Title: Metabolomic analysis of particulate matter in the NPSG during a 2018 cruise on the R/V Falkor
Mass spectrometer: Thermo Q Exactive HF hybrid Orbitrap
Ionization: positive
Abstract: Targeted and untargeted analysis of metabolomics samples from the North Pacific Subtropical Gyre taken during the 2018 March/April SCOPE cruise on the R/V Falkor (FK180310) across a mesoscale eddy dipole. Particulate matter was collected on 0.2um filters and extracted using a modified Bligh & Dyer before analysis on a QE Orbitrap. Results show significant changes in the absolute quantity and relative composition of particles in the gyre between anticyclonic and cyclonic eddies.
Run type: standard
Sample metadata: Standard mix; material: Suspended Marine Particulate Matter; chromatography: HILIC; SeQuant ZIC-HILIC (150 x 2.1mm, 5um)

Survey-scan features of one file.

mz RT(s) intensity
198.149 222 7.0e4
289.164 222 6.9e4
172.060 222 5.6e4
181.127 223 1.6e5
266.223 223 1.0e5
285.097 223 8.7e4
243.207 223 7.6e4
107.049 223 6.5e4
125.090 223 6.1e4
164.101 223 5.9e4
140.079 223 5.7e4
388.232 223 4.8e4
193.122 224 2.1e5
288.180 224 1.4e5
267.087 224 1.2e5
251.985 224 1.1e5
382.243 224 1.1e5
337.204 224 8.2e4
275.149 224 8.1e4
106.065 224 7.0e4
192.102 224 6.7e4
153.102 224 6.4e4
239.021 224 6.3e4
237.112 224 6.1e4
102.022 224 5.7e4
126.091 224 5.3e4
248.149 225 2.7e5
380.228 225 2.4e5
214.064 225 1.0e5
60.045 225 8.7e4
340.348 225 7.9e4
87.045 225 7.8e4
325.201 225 7.3e4
127.112 225 7.3e4
141.054 225 6.9e4
290.269 225 6.7e4
434.238 225 6.6e4
90.055 225 6.4e4
101.079 225 5.6e4
269.010 225 5.6e4
292.014 226 2.4e5
253.143 226 1.4e5
231.968 226 1.4e5
274.274 226 1.2e5
189.123 226 1.1e5
390.212 226 8.4e4
418.243 226 8.4e4
346.186 226 6.8e4
203.103 226 6.7e4
83.086 226 5.8e4
206.117 227 5.1e4
105.045 227 4.9e4
274.165 229 1.5e5
408.223 229 1.4e5
195.081 229 1.1e5
151.123 229 8.6e4
147.080 229 5.9e4
268.154 229 5.8e4
235.133 229 5.8e4
126.077 229 5.5e4
197.117 230 2.5e5
269.101 230 1.9e5
128.071 230 1.8e5
518.085 230 1.8e5
579.137 230 8.5e4
222.149 230 7.9e4
237.987 230 6.1e4
286.165 230 5.7e4
198.113 230 4.8e4
184.105 231 7.0e4
340.196 231 7.0e4
463.161 231 6.4e4
354.212 231 4.9e4
161.132 232 7.6e4
170.081 232 5.3e4
138.103 232 5.0e4
315.300 233 6.9e4
115.087 234 9.1e4
106.065 234 6.6e4
301.164 234 1.3e5
71.050 234 5.5e4
167.154 235 8.7e4
327.180 235 8.3e4
175.112 235 7.1e4
226.144 235 5.7e4
313.000 235 5.7e4
362.181 235 5.4e4
140.107 235 4.9e4
215.128 236 2.5e5
376.233 236 1.6e5
318.155 236 7.5e4
167.143 236 6.6e4
164.107 236 6.3e4
188.092 236 6.3e4
279.159 236 5.9e4
101.079 236 5.2e4
240.123 236 4.7e4
202.107 237 1.1e5
225.148 237 9.3e4
418.243 237 8.5e4
143.067 237 6.8e4
360.238 237 6.7e4
138.099 237 6.4e4
265.144 237 5.0e4
271.117 237 4.9e4
183.113 238 5.8e4
251.128 239 1.0e5
225.123 239 6.7e4
162.984 239 6.3e4
264.181 239 5.6e4
221.153 239 4.7e4
244.154 240 1.1e5
276.108 240 8.9e4
126.091 240 6.3e4
404.264 240 5.6e4
343.174 240 5.2e4
105.074 240 5.0e4
338.181 241 5.6e4
454.265 241 5.4e4
422.238 242 8.4e4
335.189 242 6.3e4
304.175 243 1.9e5
318.166 243 1.1e5
224.128 243 6.6e4
148.087 243 6.4e4
107.049 243 5.5e4
135.653 244 1.2e5
158.118 244 5.5e4
259.100 244 1.3e5
287.149 244 7.7e4
392.287 244 7.2e4
102.022 244 6.3e4
135.945 244 5.9e4
290.269 244 5.8e4
96.089 244 5.0e4
269.011 244 4.8e4
253.180 245 8.8e4
357.191 245 7.6e4
120.972 245 7.5e4
299.185 245 6.9e4
264.181 245 6.3e4
197.008 245 6.0e4
218.102 245 5.5e4
152.057 245 4.6e4
170.081 245 4.2e4
431.100 246 1.8e5
139.053 246 1.5e5
239.010 246 9.3e4
316.212 246 7.1e4
251.164 246 6.9e4
243.207 246 6.7e4
94.040 246 6.1e4
376.196 246 5.5e4
114.055 246 4.8e4
188.038 247 1.6e5
473.396 247 6.6e4
227.289 247 6.3e4
289.164 247 6.1e4
523.091 248 1.1e5
350.181 248 1.0e5
109.051 248 8.4e4
234.077 248 6.0e4
184.097 248 5.5e4
388.036 249 1.9e5
387.046 249 1.5e5
214.144 249 5.7e4
286.165 249 4.5e4
237.987 250 7.5e4
488.991 250 7.0e4
294.952 250 6.9e4
434.275 250 6.1e4
126.103 250 5.8e4
128.107 250 5.5e4
145.086 250 4.7e4
262.129 250 4.6e4
214.108 250 4.5e4
463.161 251 8.0e4
275.149 251 6.0e4
329.196 251 5.9e4
136.473 252 9.9e4
277.199 252 8.4e4
332.170 252 8.0e4
396.223 252 7.4e4
159.117 252 6.1e4
404.228 252 6.0e4
354.212 252 5.8e4
148.087 252 5.3e4
271.190 252 5.1e4
420.222 252 5.0e4
340.348 252 4.8e4
150.103 252 4.4e4
225.207 253 1.1e5
101.108 253 1.0e5
234.918 253 7.4e4
161.132 253 6.3e4
130.967 253 5.6e4
142.123 253 5.4e4
160.062 254 8.4e4
197.081 254 7.3e4
450.270 254 6.6e4
116.119 254 5.0e4
165.113 255 1.2e5
120.102 255 7.3e4
73.065 255 7.2e4
147.080 255 6.8e4
143.107 255 6.7e4
172.133 255 6.1e4
183.160 255 5.8e4
183.113 255 5.7e4
271.116 255 5.5e4
314.092 255 6.4e4
337.204 255 5.7e4
122.105 255 5.6e4
138.099 255 5.3e4
226.107 255 4.5e4
221.117 256 6.4e4
390.248 256 6.1e4
137.107 256 4.4e4
198.080 257 5.5e4
227.091 257 5.4e4
96.089 257 5.3e4
232.191 257 5.1e4
422.275 257 4.3e4
102.034 258 8.3e4
418.243 258 6.2e4
273.169 258 5.9e4
87.045 258 5.7e4
163.098 258 5.5e4
281.138 258 5.1e4
162.984 258 4.8e4
348.238 258 4.7e4
136.144 259 8.1e4
96.045 259 5.2e4
267.122 259 4.6e4
228.232 259 4.3e4
216.123 260 6.2e4
236.916 260 5.6e4
71.050 261 5.3e4
141.054 262 6.7e4
100.040 262 5.0e4
212.136 262 5.0e4
338.181 262 5.0e4
173.117 263 7.9e4
102.022 263 6.8e4
184.105 263 6.4e4
161.132 263 5.3e4
105.045 263 5.2e4
157.122 263 4.9e4
192.102 263 4.2e4
243.159 264 4.8e4
340.348 266 5.5e4
151.098 266 5.0e4
148.043 267 7.2e4
83.086 267 6.6e4
110.105 267 3.9e4
199.041 269 5.2e4
450.270 269 4.5e4
114.055 270 1.0e5
133.069 270 5.1e4
392.288 270 5.1e4
142.054 271 4.3e4
224.095 272 6.5e4
329.158 272 5.8e4
236.088 272 5.1e4
454.265 272 4.7e4
166.072 272 4.4e4
295.190 273 6.9e4
142.123 273 5.2e4
135.067 273 4.9e4
244.191 273 4.8e4
259.154 273 4.4e4
186.944 273 4.3e4
237.112 274 5.9e4
226.107 275 4.8e4
115.123 276 6.0e4
381.230 276 4.3e4
110.105 277 5.2e4
168.088 278 7.4e4
234.918 278 4.7e4
160.097 278 2.0e5
234.077 278 5.7e4
335.189 278 5.7e4
183.113 278 5.5e4
240.123 278 5.3e4
96.045 278 5.0e4
343.174 278 4.7e4
159.065 279 1.1e5
234.185 279 5.3e4
137.132 279 4.8e4
271.190 279 4.7e4
232.191 280 6.4e4
96.089 280 5.8e4
275.149 281 7.6e4
151.098 281 6.0e4
243.159 281 5.1e4
159.117 282 6.9e4
138.099 282 6.8e4
116.118 282 5.8e4
239.021 282 5.8e4
281.138 282 5.2e4
452.249 282 4.7e4
215.106 283 1.6e5
205.122 283 4.6e4
343.150 284 8.6e4
207.102 284 8.0e4
84.056 284 6.5e4
331.175 284 6.4e4
381.230 284 4.9e4
183.160 284 4.8e4
156.049 285 7.1e4
176.035 285 6.9e4
71.050 285 6.2e4
225.123 285 6.1e4
162.984 285 6.1e4
434.238 285 5.9e4
244.191 285 5.2e4
265.143 285 4.5e4
466.264 285 4.2e4
316.212 286 6.2e4
126.041 286 6.1e4
354.212 286 5.4e4
184.097 286 4.9e4
272.149 287 7.1e4
106.065 287 5.8e4
329.196 287 5.6e4
126.091 287 5.4e4
271.116 287 5.3e4
214.144 287 5.1e4
235.133 287 5.0e4
135.097 288 8.7e4
128.082 288 6.3e4
108.081 288 4.8e4
134.090 288 1.6e5
182.109 288 8.5e4
180.096 288 8.5e4
155.056 288 7.9e4
327.180 288 6.5e4
197.008 288 6.3e4
260.160 288 5.9e4
273.170 288 5.5e4
158.118 289 2.0e5
133.084 289 8.6e4
232.191 289 6.3e4
189.113 289 4.9e4
274.201 290 4.3e4
175.025 292 1.4e5
142.123 292 5.1e4
221.117 293 7.6e4
235.075 293 7.5e4
288.144 293 5.1e4
140.079 294 4.0e4
176.018 295 1.1e5
196.004 295 1.0e5
162.984 295 5.7e4
376.196 296 6.3e4
315.301 296 5.7e4
394.207 296 5.5e4
147.080 296 5.1e4
240.123 296 5.0e4
360.201 297 8.2e4
73.532 297 7.4e4
227.091 297 6.3e4
126.103 297 5.4e4
290.269 297 5.4e4
285.133 297 5.1e4
236.149 297 4.9e4
137.132 297 6.0e4
392.287 297 5.4e4
161.132 297 5.4e4
360.238 297 5.4e4
105.074 297 5.3e4
239.021 297 4.9e4
235.133 297 4.6e4
228.159 298 5.9e4
243.159 298 5.8e4
340.348 298 5.5e4
142.054 298 5.3e4
106.065 298 5.2e4
390.212 299 6.7e4
338.181 301 4.5e4
139.098 302 6.4e4
71.050 302 4.3e4
142.086 303 5.8e4
115.123 303 4.4e4
192.123 304 1.4e5
96.089 304 5.3e4
122.105 305 6.0e4
144.081 305 5.5e4
165.022 306 2.0e5
269.075 306 6.3e4
434.238 306 5.7e4
316.212 306 5.0e4
213.160 306 4.1e4
270.109 307 1.3e5
229.082 307 6.1e4
454.265 307 5.8e4
285.133 307 5.3e4
281.138 307 4.4e4
186.112 307 2.1e5
279.159 307 7.0e4
